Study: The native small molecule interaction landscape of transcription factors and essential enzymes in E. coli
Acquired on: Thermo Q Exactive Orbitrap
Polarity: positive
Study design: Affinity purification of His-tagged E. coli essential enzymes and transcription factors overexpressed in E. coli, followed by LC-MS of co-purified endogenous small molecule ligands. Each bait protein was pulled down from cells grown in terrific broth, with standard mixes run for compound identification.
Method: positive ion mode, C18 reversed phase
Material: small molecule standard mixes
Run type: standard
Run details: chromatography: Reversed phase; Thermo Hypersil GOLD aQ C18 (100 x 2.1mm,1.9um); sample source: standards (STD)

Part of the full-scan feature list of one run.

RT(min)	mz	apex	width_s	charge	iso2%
6.87	445.243	3.9e4	19	-	-
6.88	221.117	4.4e4	25	-	-
6.88	321.279	3.7e4	14	-	-
6.90	354.337	6.0e4	4	-	-
6.92	437.288	1.8e5	6	-	-
6.92	373.351	4.3e4	8	-	-
6.92	367.357	4.1e4	8	-	-
6.92	275.237	3.6e4	5	-	-
6.94	345.319	1.7e5	47	1	-
6.94	360.336	8.2e4	38	-	-
6.94	375.220	6.2e4	7	-	-
6.94	516.320	5.6e4	24	-	-
6.94	337.183	5.3e4	5	-	-
6.94	344.197	4.1e4	5	-	-
6.94	211.206	4.0e4	13	-	-
6.94	435.345	3.8e4	6	-	-
6.94	303.309	3.5e4	7	-	-
6.95	623.470	1.5e5	4	-	-
6.95	407.185	1.3e5	7	-	-
6.95	417.212	1.0e5	5	-	-
6.95	337.203	8.9e4	6	-	-
6.95	444.254	8.8e4	4	-	-
6.95	366.222	8.8e4	5	-	-
6.95	519.439	8.7e4	14	-	-
6.95	403.251	8.5e4	5	-	-
6.95	243.232	8.3e4	6	-	-
6.95	489.428	8.3e4	10	-	-
6.95	158.964	7.1e4	11	-	-
6.95	402.243	7.1e4	7	-	-
6.95	355.213	7.1e4	5	-	-
6.95	395.334	5.9e4	92	-	-
6.95	216.923	5.2e4	8	-	-
6.95	279.093	3.3e4	16	-	-
6.95	225.111	3.2e4	14	-	-
6.95	505.462	3.2e4	8	-	-
6.99	494.351	9.8e4	5	-	-
6.99	457.314	3.9e4	25	-	-
6.99	192.972	3.3e4	17	-	-
6.99	415.341	3.2e4	6	-	-
7.00	321.315	1.7e5	7	-	-
